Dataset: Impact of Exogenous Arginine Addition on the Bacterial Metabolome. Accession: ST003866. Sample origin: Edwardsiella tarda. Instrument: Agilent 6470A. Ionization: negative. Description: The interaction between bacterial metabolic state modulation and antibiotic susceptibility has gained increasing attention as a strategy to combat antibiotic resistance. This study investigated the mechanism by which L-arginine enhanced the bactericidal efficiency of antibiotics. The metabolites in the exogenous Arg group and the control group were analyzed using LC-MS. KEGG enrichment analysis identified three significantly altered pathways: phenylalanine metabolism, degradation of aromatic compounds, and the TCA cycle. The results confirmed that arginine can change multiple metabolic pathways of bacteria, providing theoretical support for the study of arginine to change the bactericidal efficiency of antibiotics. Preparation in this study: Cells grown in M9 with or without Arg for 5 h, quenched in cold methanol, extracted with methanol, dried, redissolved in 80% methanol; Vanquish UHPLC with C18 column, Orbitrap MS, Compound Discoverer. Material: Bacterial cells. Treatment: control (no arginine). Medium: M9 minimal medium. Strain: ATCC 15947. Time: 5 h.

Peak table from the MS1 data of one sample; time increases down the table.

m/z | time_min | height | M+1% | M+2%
118.0285 | 5.68 | 1.2e6 | - | -
264.1240 | 5.68 | 1.1e6 | - | -
386.1009 | 5.68 | 1.0e6 | - | -
187.0382 | 5.68 | 9.3e5 | - | -
145.0647 | 5.68 | 8.9e5 | - | -
502.2674 | 5.68 | 8.8e5 | - | -
189.0549 | 5.68 | 8.5e5 | - | -
555.2476 | 5.68 | 7.0e5 | - | -
237.0801 | 5.68 | 7.0e5 | - | -
329.1240 | 5.69 | 3.4e6 | - | -
283.1185 | 5.69 | 2.0e6 | - | -
615.3361 | 5.69 | 1.6e6 | - | -
804.3695 | 5.69 | 1.3e6 | 79 | -
573.2888 | 5.69 | 1.1e6 | - | -
345.0368 | 5.69 | 1.0e6 | - | -
662.3167 | 5.69 | 9.7e5 | - | -
376.2239 | 5.69 | 8.7e5 | - | -
445.2456 | 5.69 | 8.4e5 | - | -
484.3136 | 5.69 | 7.1e5 | - | -
280.9522 | 5.70 | 5.2e6 | - | -
580.2964 | 5.70 | 4.9e6 | 30 | -
672.3367 | 5.70 | 4.7e6 | 39 | -
375.1306 | 5.70 | 2.7e6 | 22 | -
243.0882 | 5.70 | 2.1e6 | - | -
475.2554 | 5.70 | 1.4e6 | - | -
421.1362 | 5.70 | 1.3e6 | - | -
796.3717 | 5.70 | 1.2e6 | 94 | -
540.3400 | 5.70 | 1.1e6 | - | -
658.2404 | 5.70 | 1.0e6 | - | -
1084.0611 | 5.70 | 9.5e5 | 123 | -
694.3178 | 5.70 | 8.6e5 | - | -
563.2469 | 5.70 | 7.8e5 | - | -
648.2833 | 5.70 | 7.3e5 | - | -
439.2922 | 5.71 | 2.8e6 | 26 | -
340.1873 | 5.71 | 2.8e6 | - | -
327.1096 | 5.71 | 1.7e6 | - | -
130.0861 | 5.71 | 1.6e6 | - | -
204.0659 | 5.71 | 1.2e6 | - | -
695.3309 | 5.71 | 9.2e5 | - | -
111.0803 | 5.71 | 7.6e5 | - | -
206.0816 | 5.72 | 6.6e6 | 12 | -
265.0692 | 5.72 | 5.2e6 | - | -
235.0607 | 5.72 | 4.1e6 | - | -
195.0630 | 5.72 | 3.4e6 | - | -
542.3194 | 5.72 | 1.9e6 | - | -
414.1644 | 5.72 | 1.8e6 | - | -
356.2552 | 5.72 | 1.7e6 | - | -
240.0849 | 5.72 | 1.7e6 | - | -
159.0441 | 5.72 | 1.5e6 | - | -
351.1209 | 5.72 | 1.1e6 | - | -
590.3202 | 5.72 | 1.0e6 | - | -
274.0696 | 5.72 | 1.0e6 | - | -
303.0482 | 5.72 | 9.3e5 | - | -
332.1248 | 5.72 | 9.2e5 | - | -
219.0081 | 5.72 | 8.4e5 | - | -
231.1233 | 5.72 | 8.0e5 | - | -
374.1717 | 5.72 | 7.6e5 | - | -
263.0508 | 5.72 | 7.3e5 | - | -
333.0563 | 5.72 | 7.1e5 | - | -
243.1346 | 5.73 | 5.4e6 | - | -
162.9976 | 5.73 | 4.2e6 | - | -
179.0341 | 5.73 | 4.0e6 | - | -
236.9787 | 5.73 | 2.7e6 | - | -
457.2665 | 5.73 | 1.7e6 | - | -
645.3045 | 5.73 | 1.7e6 | 39 | -
299.0783 | 5.73 | 1.1e6 | - | -
514.2875 | 5.73 | 8.2e5 | - | -
860.4252 | 5.73 | 7.5e5 | - | -
361.1502 | 5.73 | 7.0e5 | - | -
317.0043 | 5.74 | 3.9e6 | - | -
154.9914 | 5.74 | 3.2e6 | - | -
255.0257 | 5.74 | 3.2e6 | - | -
302.9906 | 5.74 | 1.9e6 | - | -
194.0815 | 5.74 | 1.7e6 | - | -
198.9816 | 5.74 | 1.4e6 | - | -
345.1185 | 5.74 | 1.2e6 | - | -
441.3081 | 5.74 | 1.1e6 | - | -
601.2991 | 5.74 | 9.8e5 | - | -
225.0737 | 5.74 | 7.8e5 | - | -
408.1923 | 5.74 | 7.3e5 | - | -
161.0015 | 5.74 | 7.1e5 | - | -
119.0489 | 5.75 | 4.8e6 | - | -
471.2817 | 5.75 | 4.3e6 | 23 | 30
199.0577 | 5.75 | 3.8e6 | - | -
147.0440 | 5.75 | 3.7e6 | - | -
274.9948 | 5.75 | 3.3e6 | - | -
498.3293 | 5.75 | 3.2e6 | 23 | -
1076.5643 | 5.75 | 2.1e6 | 76 | -
866.3588 | 5.75 | 1.5e6 | 46 | -
301.0302 | 5.75 | 1.2e6 | - | -
541.1700 | 5.75 | 1.0e6 | - | -
815.4525 | 5.75 | 1.0e6 | - | -
166.0135 | 5.75 | 8.3e5 | - | -
496.9371 | 5.75 | 8.3e5 | - | -
493.2638 | 5.75 | 8.3e5 | - | -
309.9777 | 5.75 | 7.9e5 | - | -
696.3946 | 5.76 | 1.3e6 | - | -
1019.8674 | 5.76 | 1.2e6 | 111 | -
217.1075 | 5.76 | 9.1e5 | - | -
1054.0867 | 5.76 | 8.1e5 | - | -
253.0298 | 5.76 | 6.9e5 | - | -
273.0354 | 5.77 | 6.0e6 | - | -
349.0114 | 5.77 | 3.7e6 | - | -
301.0103 | 5.77 | 3.5e6 | - | -
202.1089 | 5.77 | 2.2e6 | - | -
327.9881 | 5.77 | 1.5e6 | - | -
261.1341 | 5.77 | 1.3e6 | - | -
189.0760 | 5.77 | 1.2e6 | - | -
159.0652 | 5.77 | 1.1e6 | - | -
245.1501 | 5.77 | 1.0e6 | - | -
314.0086 | 5.77 | 8.5e5 | - | -
538.3604 | 5.77 | 7.2e5 | - | -
351.0707 | 5.78 | 2.4e6 | - | -
341.0231 | 5.78 | 2.0e6 | - | -
232.0973 | 5.78 | 1.9e6 | - | -
359.1246 | 5.78 | 1.7e6 | - | -
164.0343 | 5.78 | 1.6e6 | - | -
284.9808 | 5.78 | 1.2e6 | - | -
223.0607 | 5.78 | 1.2e6 | - | -
159.1016 | 5.78 | 1.1e6 | - | -
205.0473 | 5.78 | 8.1e5 | - | -
115.0751 | 5.78 | 8.1e5 | - | -
417.1413 | 5.78 | 7.5e5 | - | -
200.1285 | 5.79 | 2.9e6 | - | -
684.3370 | 5.79 | 2.5e6 | 38 | -
228.9931 | 5.79 | 1.8e6 | - | -
205.0285 | 5.79 | 1.2e6 | - | -
419.0574 | 5.79 | 7.6e5 | - | -
114.9328 | 5.80 | 2.8e6 | - | -
169.0070 | 5.80 | 1.9e6 | - | -
118.9256 | 5.80 | 1.6e6 | - | -
128.9956 | 5.80 | 1.4e6 | - | -
201.0761 | 5.80 | 1.2e6 | - | -
132.9894 | 5.80 | 1.1e6 | - | -
1038.2476 | 5.80 | 9.8e5 | - | -
246.9828 | 5.80 | 9.1e5 | - | -
181.0497 | 5.80 | 8.2e5 | - | -
225.0070 | 5.81 | 3.0e6 | - | -
453.3079 | 5.81 | 3.0e6 | 24 | -
202.9928 | 5.81 | 2.8e6 | - | -
207.0039 | 5.81 | 2.3e6 | - | -
227.0920 | 5.81 | 1.6e6 | - | -
185.0019 | 5.81 | 1.5e6 | - | -
519.2819 | 5.81 | 1.4e6 | - | -
302.9844 | 5.81 | 1.1e6 | - | -
211.9173 | 5.81 | 1.1e6 | - | -
482.9751 | 5.81 | 1.0e6 | - | -
135.0050 | 5.81 | 9.9e5 | - | -
239.9026 | 5.81 | 8.6e5 | - | -
151.0753 | 5.81 | 7.4e5 | - | -
436.9703 | 5.82 | 1.8e6 | - | -
191.0126 | 5.82 | 1.6e6 | - | -
269.0414 | 5.82 | 8.5e5 | - | -
127.0752 | 5.83 | 5.2e6 | - | -
280.9521 | 5.83 | 5.0e6 | - | -
230.0817 | 5.83 | 4.2e6 | - | -
261.0358 | 5.83 | 2.1e6 | - | -
239.0532 | 5.83 | 2.0e6 | - | -
592.3330 | 5.83 | 1.3e6 | - | -
641.3883 | 5.83 | 1.3e6 | - | -
298.0692 | 5.83 | 8.4e5 | - | -
584.7786 | 5.83 | 8.4e5 | - | -
487.2922 | 5.84 | 1.4e6 | - | -
620.2935 | 5.84 | 9.8e5 | - | -
446.1119 | 5.84 | 8.4e5 | - | -
352.8532 | 5.84 | 8.1e5 | - | -
338.8738 | 5.84 | 7.2e5 | - | -
286.9942 | 5.85 | 4.0e6 | - | -
287.0319 | 5.85 | 2.4e6 | - | -
177.0548 | 5.85 | 2.2e6 | - | -
166.9915 | 5.85 | 1.9e6 | - | -
173.9252 | 5.85 | 1.6e6 | - | -
243.0051 | 5.85 | 1.6e6 | - | -
236.0898 | 5.85 | 1.5e6 | - | -
192.9280 | 5.85 | 1.4e6 | - | -
219.9509 | 5.85 | 1.1e6 | - | -
179.0115 | 5.85 | 1.0e6 | - | -
241.1076 | 5.85 | 9.7e5 | - | -
103.9189 | 5.85 | 9.0e5 | - | -
219.0444 | 5.85 | 7.7e5 | - | -
260.9160 | 5.85 | 7.4e5 | - | -
193.0498 | 5.86 | 6.2e6 | 11 | -
333.0171 | 5.86 | 4.1e6 | - | -
170.9865 | 5.86 | 3.8e6 | - | -
343.1393 | 5.86 | 3.8e6 | - | -
210.9986 | 5.86 | 3.1e6 | - | -
190.9275 | 5.86 | 2.6e6 | - | -
178.9920 | 5.86 | 2.6e6 | - | -
222.0765 | 5.86 | 2.5e6 | - | -
1075.0601 | 5.86 | 2.3e6 | 149 | -
198.9978 | 5.86 | 2.2e6 | - | -
190.9925 | 5.86 | 2.1e6 | - | -
297.1339 | 5.86 | 2.1e6 | - | -
253.0098 | 5.86 | 2.1e6 | - | -
283.0201 | 5.86 | 1.9e6 | - | -
151.0389 | 5.86 | 1.7e6 | - | -
303.0264 | 5.86 | 1.7e6 | - | -
354.2030 | 5.86 | 1.3e6 | - | -
147.0051 | 5.86 | 1.1e6 | - | -
149.0596 | 5.86 | 1.0e6 | - | -
215.0320 | 5.86 | 1.0e6 | - | -
243.1233 | 5.86 | 8.5e5 | - | -
1086.5541 | 5.86 | 8.4e5 | - | -
317.0419 | 5.86 | 6.9e5 | - | -
289.0104 | 5.87 | 4.0e6 | - | -
461.2037 | 5.87 | 3.1e6 | - | -
363.0273 | 5.87 | 2.0e6 | - | -
552.3763 | 5.87 | 7.0e5 | - | -
117.9273 | 5.88 | 6.3e6 | - | -
223.0192 | 5.88 | 2.8e6 | - | -
197.0022 | 5.88 | 2.2e6 | - | -
221.0032 | 5.88 | 1.7e6 | - | -
108.0204 | 5.88 | 1.5e6 | - | -
231.9311 | 5.88 | 1.4e6 | - | -
137.0344 | 5.88 | 1.2e6 | - | -
245.1389 | 5.88 | 1.1e6 | - | -
409.0484 | 5.88 | 7.3e5 | - | -
305.0225 | 5.89 | 5.5e6 | - | -
377.0468 | 5.89 | 3.2e6 | - | -
225.0614 | 5.89 | 2.8e6 | - | -
205.0083 | 5.89 | 2.3e6 | - | -
315.0268 | 5.89 | 2.3e6 | - | -
152.9958 | 5.89 | 2.2e6 | - | -
345.0535 | 5.89 | 2.1e6 | - | -
196.9833 | 5.89 | 1.9e6 | - | -
155.0702 | 5.89 | 1.8e6 | - | -
285.0160 | 5.89 | 1.8e6 | - | -
271.0672 | 5.89 | 1.8e6 | - | -
164.9958 | 5.89 | 1.7e6 | - | -
193.0078 | 5.89 | 1.3e6 | - | -
295.0190 | 5.89 | 1.3e6 | - | -
653.4246 | 5.89 | 1.2e6 | - | -
286.9764 | 5.89 | 9.4e5 | - | -
181.0069 | 5.89 | 8.9e5 | - | -
168.0292 | 5.89 | 8.5e5 | - | -
166.0135 | 5.89 | 7.9e5 | - | -
173.0809 | 5.90 | 5.2e6 | - | -
277.0665 | 5.90 | 4.9e6 | - | -
319.0011 | 5.90 | 4.9e6 | - | -
125.0959 | 5.90 | 3.7e6 | - | -
321.0166 | 5.90 | 3.6e6 | - | -
214.9929 | 5.90 | 3.5e6 | - | -
271.0005 | 5.90 | 3.0e6 | - | -
380.1575 | 5.90 | 2.1e6 | - | -
395.0336 | 5.90 | 1.6e6 | - | -
173.0019 | 5.90 | 1.4e6 | - | -
886.4484 | 5.90 | 1.2e6 | - | -
201.1125 | 5.90 | 1.1e6 | - | -
154.0862 | 5.90 | 9.9e5 | - | -
299.0317 | 5.90 | 8.4e5 | - | -
496.9371 | 5.90 | 8.2e5 | - | -
267.0256 | 5.90 | 8.1e5 | - | -
413.0421 | 5.90 | 8.0e5 | - | -
116.9944 | 5.91 | 3.1e6 | - | -
220.9835 | 5.91 | 3.1e6 | - | -
319.0378 | 5.91 | 2.1e6 | - | -
173.0235 | 5.91 | 1.9e6 | - | -
649.4299 | 5.91 | 1.3e6 | - | -
227.0119 | 5.91 | 1.2e6 | - | -
237.0146 | 5.91 | 1.0e6 | - | -
186.1127 | 5.92 | 6.3e6 | - | -
203.1281 | 5.92 | 5.9e6 | - | -
254.1006 | 5.92 | 4.6e6 | - | -
231.0044 | 5.92 | 3.1e6 | - | -
234.9991 | 5.92 | 2.6e6 | - | -
348.0504 | 5.92 | 2.2e6 | - | -
260.9798 | 5.92 | 1.6e6 | - | -
331.0365 | 5.92 | 1.5e6 | - | -
237.0348 | 5.92 | 1.4e6 | - | -
428.2048 | 5.92 | 1.0e6 | - | -
671.3989 | 5.93 | 6.0e6 | 38 | -
351.0076 | 5.93 | 5.3e6 | 13 | -
271.1161 | 5.93 | 4.8e6 | - | -
248.9787 | 5.93 | 3.2e6 | - | -
381.0176 | 5.93 | 3.0e6 | - | -
189.0161 | 5.93 | 2.8e6 | - | -
208.0948 | 5.93 | 2.3e6 | - | -
219.0039 | 5.93 | 2.2e6 | - | -
193.0836 | 5.93 | 2.1e6 | - | -
339.1031 | 5.93 | 1.9e6 | - | -
307.0770 | 5.93 | 1.5e6 | - | -
693.3814 | 5.93 | 1.5e6 | - | -
213.0137 | 5.93 | 1.1e6 | - | -
217.1074 | 5.93 | 1.0e6 | - | -
225.1126 | 5.93 | 9.7e5 | - | -
151.0002 | 5.93 | 8.4e5 | - | -
296.9804 | 5.93 | 7.1e5 | - | -
329.0422 | 5.93 | 7.0e5 | - | -
337.0288 | 5.94 | 4.9e6 | - | -
345.0600 | 5.94 | 4.1e6 | - | -
334.9951 | 5.94 | 3.4e6 | - | -
246.0378 | 5.94 | 2.6e6 | - | -
379.0421 | 5.94 | 2.1e6 | - | -
335.0327 | 5.94 | 1.7e6 | - | -
226.1078 | 5.94 | 1.7e6 | - | -
347.0323 | 5.94 | 1.4e6 | - | -
183.1017 | 5.94 | 1.3e6 | - | -
217.0417 | 5.94 | 1.3e6 | - | -
322.9762 | 5.94 | 8.3e5 | - | -
224.9786 | 5.94 | 8.2e5 | - | -
122.0315 | 5.94 | 7.2e5 | - | -
212.0535 | 5.95 | 6.6e6 | - | -
188.0708 | 5.95 | 4.9e6 | - | -
288.9910 | 5.95 | 3.0e6 | - | -
304.9857 | 5.95 | 2.8e6 | - | -
137.0595 | 5.95 | 2.6e6 | - | -
280.0410 | 5.95 | 2.1e6 | - | -
347.0546 | 5.95 | 1.6e6 | - | -
227.0741 | 5.95 | 1.5e6 | - | -
256.0588 | 5.95 | 1.4e6 | - | -
399.1781 | 5.95 | 1.1e6 | - | -
348.0283 | 5.95 | 8.9e5 | - | -
310.0008 | 5.95 | 8.8e5 | - | -
182.1177 | 5.95 | 8.6e5 | - | -
210.9819 | 5.95 | 8.2e5 | - | -
181.0860 | 5.96 | 2.1e6 | - | -
282.1319 | 5.96 | 1.6e6 | - | -
562.2882 | 5.96 | 1.6e6 | - | -
322.0879 | 5.96 | 1.4e6 | - | -
173.1173 | 5.97 | 1.1e6 | - | -
260.0924 | 5.97 | 1.1e6 | - | -
235.0190 | 5.97 | 9.0e5 | - | -
204.9885 | 5.98 | 5.6e6 | - | -
246.9996 | 5.98 | 5.4e6 | - | -
228.9893 | 5.98 | 4.7e6 | - | -
224.9949 | 5.98 | 3.8e6 | - | -
258.1707 | 5.98 | 1.3e6 | - | -
218.9858 | 5.99 | 4.6e6 | - | -
237.0612 | 5.99 | 9.4e5 | - | -
140.9945 | 5.99 | 9.0e5 | - | -
150.0007 | 6.00 | 2.7e6 | - | -
247.0202 | 6.00 | 1.6e6 | - | -
521.2625 | 6.00 | 1.1e6 | - | -
382.1632 | 6.00 | 8.9e5 | - | -
179.0340 | 6.01 | 4.7e6 | - | -
245.0019 | 6.01 | 3.7e6 | - | -
208.9834 | 6.01 | 2.5e6 | - | -
117.9178 | 6.01 | 9.9e5 | - | -
352.8530 | 6.01 | 7.3e5 | - | -
262.9758 | 6.02 | 5.2e6 | - | -
297.0376 | 6.02 | 4.9e6 | - | -
281.9464 | 6.02 | 3.8e6 | - | -
272.9967 | 6.02 | 3.7e6 | - | -
177.0547 | 6.02 | 2.5e6 | - | -
445.0309 | 6.02 | 2.3e6 | - | -
709.1928 | 6.02 | 2.0e6 | - | -
352.9858 | 6.02 | 2.0e6 | - | -
267.9672 | 6.02 | 1.2e6 | - | -
501.0179 | 6.02 | 1.2e6 | - | -
194.9821 | 6.02 | 1.0e6 | - | -
195.0068 | 6.02 | 8.9e5 | - | -
276.9415 | 6.02 | 8.7e5 | - | -
291.0255 | 6.02 | 8.0e5 | - | -
302.9842 | 6.03 | 6.1e6 | - | -
230.9857 | 6.03 | 4.9e6 | - | -
348.9915 | 6.03 | 3.5e6 | - | -
413.0242 | 6.03 | 2.5e6 | - | -
340.9863 | 6.03 | 2.3e6 | - | -
284.9730 | 6.03 | 1.5e6 | - | -
182.1176 | 6.03 | 1.3e6 | - | -
159.1015 | 6.03 | 1.1e6 | - | -
303.9833 | 6.03 | 9.4e5 | - | -
290.9577 | 6.03 | 9.2e5 | - | -
399.0450 | 6.03 | 7.5e5 | - | -
279.0254 | 6.03 | 7.2e5 | - | -
279.0062 | 6.04 | 4.6e6 | - | -
367.0018 | 6.04 | 3.7e6 | - | -
260.9960 | 6.04 | 2.5e6 | - | -
354.9827 | 6.04 | 2.1e6 | - | -
1087.4736 | 6.04 | 1.2e6 | - | -
483.0272 | 6.04 | 1.2e6 | - | -
259.0190 | 6.04 | 1.2e6 | - | -
359.0319 | 6.04 | 9.8e5 | - | -
533.0250 | 6.04 | 8.8e5 | - | -
146.9374 | 6.04 | 8.3e5 | - | -
414.9840 | 6.04 | 7.6e5 | - | -
339.0072 | 6.05 | 6.1e6 | - | -
242.9857 | 6.05 | 4.6e6 | - | -
336.9919 | 6.05 | 4.1e6 | - | -
236.9948 | 6.05 | 4.1e6 | - | -
283.0006 | 6.05 | 3.6e6 | - | -
353.0234 | 6.05 | 3.0e6 | - | -
232.9837 | 6.05 | 2.7e6 | - | -
146.9862 | 6.05 | 2.0e6 | - | -
269.1392 | 6.05 | 1.8e6 | - | -
137.0595 | 6.05 | 1.5e6 | - | -
259.1546 | 6.05 | 1.2e6 | - | -
301.0473 | 6.05 | 1.0e6 | - | -
505.0311 | 6.05 | 1.0e6 | - | -
368.9806 | 6.05 | 8.2e5 | - | -
132.9412 | 6.05 | 7.5e5 | - | -
307.0007 | 6.06 | 4.5e6 | - | -
265.0100 | 6.06 | 2.3e6 | - | -
286.9764 | 6.06 | 1.7e6 | - | -
145.0858 | 6.06 | 1.7e6 | - | -
249.0147 | 6.06 | 1.5e6 | - | -
427.0397 | 6.06 | 1.3e6 | - | -
459.0466 | 6.06 | 1.2e6 | - | -
193.9510 | 6.06 | 1.0e6 | - | -
320.9809 | 6.06 | 9.3e5 | - | -
